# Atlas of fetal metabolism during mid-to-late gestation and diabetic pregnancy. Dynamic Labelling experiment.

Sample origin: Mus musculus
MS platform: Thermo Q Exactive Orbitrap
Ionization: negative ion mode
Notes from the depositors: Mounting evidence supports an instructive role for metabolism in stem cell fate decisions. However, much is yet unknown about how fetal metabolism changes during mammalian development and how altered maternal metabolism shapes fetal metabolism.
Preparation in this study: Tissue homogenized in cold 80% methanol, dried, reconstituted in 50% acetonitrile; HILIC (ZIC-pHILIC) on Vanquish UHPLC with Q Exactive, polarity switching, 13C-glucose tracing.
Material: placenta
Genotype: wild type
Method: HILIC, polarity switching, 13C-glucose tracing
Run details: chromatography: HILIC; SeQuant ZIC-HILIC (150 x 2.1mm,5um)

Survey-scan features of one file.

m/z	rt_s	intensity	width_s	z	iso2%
247.9615	595	4.2e4	21	-	-
118.9972	595	3.7e4	31	-	-
149.0078	595	2.6e4	28	-	-
418.9166	595	2.2e4	14	-	-
331.0707	595	2.0e4	38	-	-
145.0129	595	1.5e4	27	-	-
132.8664	595	1.3e4	17	-	-
742.0663	598	1.8e5	17	1	-
229.9509	598	1.6e5	17	-	-
201.1345	598	1.6e5	17	-	-
288.9585	598	1.6e5	17	-	-
139.0056	598	1.5e5	41	-	-
366.9355	598	1.3e5	17	-	-
274.1402	598	9.2e4	14	-	-
291.9688	598	6.1e4	17	-	-
318.0933	598	5.6e4	17	-	-
369.9455	598	5.2e4	17	-	-
925.2420	598	5.0e4	27	1	-
175.0235	598	4.9e4	31	-	-
338.8860	598	4.0e4	64	-	-
309.5055	598	4.0e4	14	-	-
304.9182	598	3.8e4	14	-	-
263.0408	598	3.6e4	34	-	-
287.9622	598	3.6e4	17	-	-
392.0759	598	3.5e4	14	-	-
306.9074	598	3.5e4	17	-	-
365.9390	598	3.2e4	14	-	-
373.9873	598	3.0e4	14	-	-
357.1057	598	2.4e4	17	-	-
295.9655	598	1.9e4	28	-	-
390.8673	598	1.7e4	24	-	-
94.9761	598	1.6e4	41	-	-
311.1678	598	1.2e4	17	-	-
206.9665	602	1.5e5	21	-	-
168.9799	602	7.6e4	24	-	-
337.0433	602	4.9e4	14	-	-
243.0614	602	4.7e4	14	-	-
304.9435	602	4.7e4	21	-	-
232.9237	602	4.3e4	51	-	-
200.9851	602	4.3e4	28	-	-
254.0332	602	3.9e4	24	-	-
326.9254	602	3.8e4	18	-	-
849.2473	602	3.8e4	21	-	-
103.0023	602	3.5e4	34	-	-
360.8680	602	2.7e4	38	-	-
149.9852	602	2.3e4	21	-	-
256.8949	602	1.8e4	34	-	-
215.0548	602	1.8e4	194	-	-
155.9455	602	1.8e4	21	-	-
174.9533	602	1.8e4	28	-	-
178.9170	602	1.3e4	14	-	-
172.9566	606	2.5e5	38	-	-
313.0032	606	2.2e5	31	1	-
154.9460	606	1.7e5	41	-	-
402.0096	606	1.5e5	18	-	-
390.9802	606	1.0e5	28	1	-
298.0229	606	8.6e4	35	-	-
226.0381	606	6.2e4	35	-	-
224.9147	606	5.9e4	38	-	-
158.9427	606	4.9e4	44	-	-
312.0066	606	4.8e4	31	-	-
288.0830	606	4.5e4	17	-	-
304.0777	606	3.7e4	14	-	-
260.8916	606	3.0e4	41	-	-
307.9942	606	2.3e4	38	-	-
389.9838	606	2.1e4	21	-	-
198.9355	606	2.0e4	24	-	-
195.0070	606	1.9e4	14	-	-
259.9200	606	1.7e4	31	-	-
269.0136	606	1.6e4	14	-	-
298.8764	606	1.6e4	31	-	-
406.9009	606	1.6e4	28	-	-
138.9401	606	1.5e4	17	-	-
264.9076	606	1.4e4	17	-	-
468.9576	606	1.4e4	14	-	-
438.8449	606	1.3e4	17	-	-
347.9863	606	1.2e4	14	-	-
294.9037	606	1.1e4	17	-	-
199.1327	606	1.0e4	24	-	-
281.0035	609	9.4e4	21	-	-
211.9955	609	5.4e4	17	-	-
196.9277	609	5.1e4	44	-	-
307.1502	609	4.4e4	28	-	-
286.0124	609	4.1e4	51	-	-
188.9381	609	4.0e4	28	-	-
929.2966	609	3.7e4	28	-	-
162.9591	609	3.4e4	24	-	-
134.9717	609	2.6e4	38	-	-
236.9205	609	2.2e4	28	-	-
167.9430	609	1.7e4	21	-	-
258.9027	609	1.6e4	17	-	-
240.8888	609	1.4e4	17	-	-
279.9059	609	1.1e4	14	-	-
338.0654	613	1.3e5	17	-	-
122.9661	613	6.4e4	44	-	-
136.9607	613	4.8e4	87	-	-
206.0457	613	4.7e4	44	-	-
220.9350	613	4.6e4	35	-	-
228.9309	613	4.5e4	24	-	-
280.9020	613	4.5e4	31	-	-
